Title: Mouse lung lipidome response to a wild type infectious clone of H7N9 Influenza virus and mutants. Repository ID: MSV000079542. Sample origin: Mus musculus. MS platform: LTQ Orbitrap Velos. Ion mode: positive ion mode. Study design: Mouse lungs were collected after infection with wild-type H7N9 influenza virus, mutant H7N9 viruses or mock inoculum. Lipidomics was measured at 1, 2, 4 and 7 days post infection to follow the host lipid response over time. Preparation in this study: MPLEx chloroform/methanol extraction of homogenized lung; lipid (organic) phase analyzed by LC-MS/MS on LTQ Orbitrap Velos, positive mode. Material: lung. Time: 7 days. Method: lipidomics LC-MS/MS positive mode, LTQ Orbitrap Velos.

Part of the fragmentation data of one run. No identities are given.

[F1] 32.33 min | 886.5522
603.3022 [5], 625.7263 [21], 626.5864 [100], 700.6259 [6], 701.6611 [77], 725.6532 [6], 741.6572 [8], 781.5790 [5],
798.4773 [6], 799.6079 [41], 800.3535 [6], 805.6456 [7], 826.4668 [8], 828.6554 [8], 836.6830 [8], 842.2627 [7],
868.5720 [77], 869.4114 [8]

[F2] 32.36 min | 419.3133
85.1122 [19], 113.0443 [12], 127.0558 [57], 141.0182 [18], 148.9166 [5], 261.0842 [21], 275.0585 [100], 279.1439 [5],
289.0530 [21], 293.1330 [22], 307.2642 [4], 401.2585 [3]

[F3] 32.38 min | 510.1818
237.0778 [100], 238.0782 [36], 239.0744 [81], 311.0972 [2], 313.0920 [4]

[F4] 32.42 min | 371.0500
129.0368 [5], 146.9217 [7], 194.9534 [18], 241.1170 [9], 259.1974 [21], 268.3295 [2], 269.0571 [3], 283.0671 [3],
286.9152 [2], 294.9993 [11], 310.9657 [9], 313.0625 [3], 325.2327 [4], 326.1938 [3], 328.9701 [79], 352.3726 [5],
353.1234 [17], 355.0168 [100]

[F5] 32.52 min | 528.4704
340.2082 [12], 355.1471 [15], 365.4085 [18], 368.3366 [12], 387.4031 [19], 405.3325 [11], 411.4743 [12], 423.4587 [11],
447.3313 [44], 464.7731 [16], 465.3838 [55], 470.3907 [52], 482.2651 [15], 483.3974 [87], 492.5535 [21], 510.4270 [100],
511.4785 [79], 522.5844 [19]

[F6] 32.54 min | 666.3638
184.0719 [3], 215.1417 [3], 223.0503 [4], 271.2043 [7], 279.1127 [7], 335.1750 [9], 433.1514 [6], 453.1201 [8],
509.1817 [38], 565.2448 [12], 621.3065 [100]

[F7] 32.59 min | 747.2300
184.0392 [100], 185.0402 [7], 463.4496 [3], 508.4492 [3], 603.6450 [4], 605.7275 [4], 606.7515 [3], 649.7003 [8],
687.6891 [4], 688.5703 [5], 728.7544 [10], 729.7018 [14]

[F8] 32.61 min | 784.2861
183.9861 [81], 185.0480 [11], 207.9494 [6], 364.3330 [16], 395.2669 [6], 421.2325 [19], 577.6333 [7], 599.5210 [100],
642.5765 [7], 643.5215 [47], 697.4741 [11], 721.5940 [6], 724.5688 [23], 725.4998 [39], 741.4497 [6], 765.6049 [15],
766.5043 [29], 767.4410 [7]

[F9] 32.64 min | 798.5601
184.0328 [11], 613.6005 [15], 639.6487 [4], 657.6373 [14], 700.6615 [2], 711.5653 [2], 738.7347 [2], 739.6481 [10],
755.6204 [4], 780.6405 [100], 781.6787 [4]

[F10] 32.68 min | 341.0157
111.1427 [4], 123.1369 [4], 183.1687 [4], 215.0166 [4], 267.2951 [7], 281.2054 [22], 282.1879 [6], 285.3007 [9],
293.1826 [5], 295.1356 [5], 296.3249 [10], 305.3715 [33], 306.3471 [5], 322.3023 [10], 323.2932 [100], 324.3360 [12],
325.0548 [20], 326.0787 [16]

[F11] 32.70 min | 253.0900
97.1291 [5], 129.0687 [2], 137.1188 [4], 139.1104 [3], 169.0602 [9], 175.0662 [6], 177.1617 [6], 179.1231 [4],
193.1583 [18], 195.0007 [54], 197.1653 [12], 207.1192 [14], 208.0578 [3], 211.0927 [89], 217.1190 [30], 225.1891 [5],
235.1755 [100], 236.2246 [5]

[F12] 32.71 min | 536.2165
147.0647 [4], 149.0440 [54], 167.0543 [12], 221.0828 [12], 223.0620 [8], 225.0422 [4], 237.0768 [2], 239.0934 [7],
281.0495 [78], 299.0600 [100], 326.9643 [6], 341.0154 [11], 344.9741 [23], 355.0685 [3], 359.0263 [13], 415.0343 [48]

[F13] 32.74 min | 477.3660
223.0110 [48], 226.0414 [61], 294.8420 [62], 300.0567 [56], 467.0764 [53], 477.3630 [100]

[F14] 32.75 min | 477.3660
123.1388 [5], 255.2247 [4], 269.3052 [3], 295.2191 [7], 341.2844 [4], 369.3200 [9], 370.1976 [29], 403.2821 [4],
414.3376 [8], 417.3150 [8], 419.3382 [16], 420.3341 [4], 431.4977 [5], 432.3850 [21], 444.2748 [8], 459.3799 [68],
460.2656 [100], 461.1469 [4]

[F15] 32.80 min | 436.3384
324.1854 [26], 391.2470 [100], 418.3306 [5]

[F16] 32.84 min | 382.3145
103.0407 [100], 119.0479 [2], 175.1267 [50], 264.2460 [2], 319.3782 [2], 322.2943 [6], 324.2615 [3], 337.1638 [28],
347.2717 [3], 364.3504 [33], 365.2720 [8]

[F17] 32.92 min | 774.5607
184.0042 [16], 589.6370 [9], 615.5868 [4], 633.5867 [64], 756.6172 [100], 757.4574 [5]

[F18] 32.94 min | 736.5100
183.9764 [100], 184.9876 [33], 185.9936 [14], 364.2787 [3], 373.3587 [6], 551.5494 [43], 593.5643 [4], 595.5739 [12],
600.5958 [6], 612.5204 [5], 638.5326 [3], 673.7025 [7], 676.5939 [6], 677.3984 [7], 678.5110 [6], 691.6057 [15],
693.5062 [6], 718.5386 [25]

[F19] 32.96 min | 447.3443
85.0770 [21], 141.1553 [77], 149.0368 [6], 167.0835 [3], 195.1322 [3], 289.0799 [100], 303.3281 [2], 307.1531 [35],
342.3467 [2], 343.2021 [5], 387.1710 [4], 389.3186 [3], 391.1333 [2], 402.3987 [4], 411.3911 [2], 429.4306 [25],
431.0522 [79]

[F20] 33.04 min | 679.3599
184.0557 [38], 299.2381 [11], 317.2738 [10], 318.1613 [10], 339.1988 [10], 373.3732 [10], 538.5607 [11], 547.3910 [9],
581.5771 [10], 597.4636 [12], 602.6514 [24], 616.4299 [28], 619.5012 [14], 622.4408 [10], 633.6082 [9], 634.4276 [21],
661.4926 [100], 662.6213 [55]

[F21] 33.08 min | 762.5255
184.0447 [21], 481.3341 [3], 577.5892 [100], 621.5552 [38], 744.6448 [12]

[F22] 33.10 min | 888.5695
485.3003 [16], 487.3512 [17], 509.2677 [13], 511.2561 [17], 628.7408 [10], 667.8461 [10], 671.6251 [22], 681.4102 [10],
703.7620 [100], 801.6687 [58], 803.6703 [10], 828.6844 [27], 830.5237 [14], 853.0588 [19], 853.8654 [10], 856.8938 [12],
858.5879 [11], 870.5891 [52]

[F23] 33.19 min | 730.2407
183.9553 [74], 223.0050 [11], 281.0484 [16], 297.1180 [10], 341.0365 [8], 355.0250 [35], 371.0178 [43], 429.0656 [72],
445.2332 [46], 589.5275 [100], 666.6265 [8], 667.3339 [25], 670.5848 [19], 671.5959 [18], 685.4839 [10], 711.6626 [11],
712.6582 [29], 713.6326 [8]

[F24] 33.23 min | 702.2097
184.1966 [34], 364.3719 [29], 390.3154 [13], 466.4428 [16], 517.5179 [14], 519.3640 [16], 525.7484 [14], 604.0494 [14],
639.6198 [33], 642.6360 [25], 644.5661 [20], 648.6216 [14], 657.5955 [15], 666.5238 [14], 667.3480 [29], 683.5142 [21],
684.5901 [100], 685.6528 [51]

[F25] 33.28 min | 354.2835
103.0340 [100], 175.0500 [73], 266.9125 [5], 309.1945 [5], 336.3484 [12], 337.2052 [34]

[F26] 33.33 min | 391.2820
113.0930 [34], 149.0028 [100], 167.0147 [24], 233.0665 [2], 261.0225 [21], 279.1526 [92], 373.4333 [6]

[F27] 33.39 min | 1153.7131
521.5476 [18], 522.5330 [18], 630.8123 [19], 749.6940 [16], 840.2794 [16], 842.1686 [41], 845.7402 [27], 846.7657 [100],
849.3279 [27], 904.2991 [21], 1088.7245 [21], 1093.6179 [19], 1096.6361 [25], 1110.5133 [27], 1118.5424 [21], 1123.2996 [21],
1135.2184 [18], 1136.0133 [44]

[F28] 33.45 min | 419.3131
113.0975 [8], 127.0874 [51], 141.0837 [12], 148.9684 [14], 261.1046 [20], 274.0963 [4], 275.1315 [100], 279.1995 [3],
289.1160 [24], 293.1551 [18], 307.1573 [6], 401.3468 [4]

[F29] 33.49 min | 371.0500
129.0029 [11], 147.0034 [11], 195.0278 [27], 203.0636 [3], 237.1245 [4], 241.1904 [8], 259.1783 [37], 269.1411 [2],
283.0572 [3], 295.0417 [12], 310.9753 [11], 325.3482 [6], 326.3010 [4], 329.0162 [100], 329.6522 [9], 352.4137 [5],
353.1349 [20], 355.0773 [44]

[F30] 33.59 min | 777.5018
95.0848 [2], 129.0536 [6], 155.0093 [4], 159.1162 [3], 183.1146 [2], 184.0721 [100], 185.0758 [15], 213.1625 [3],
223.1471 [2], 227.1786 [3], 269.2252 [8], 283.2419 [3], 293.2245 [20], 311.2354 [27], 313.2721 [46], 367.2605 [3],
385.2718 [26], 777.4991 [9]
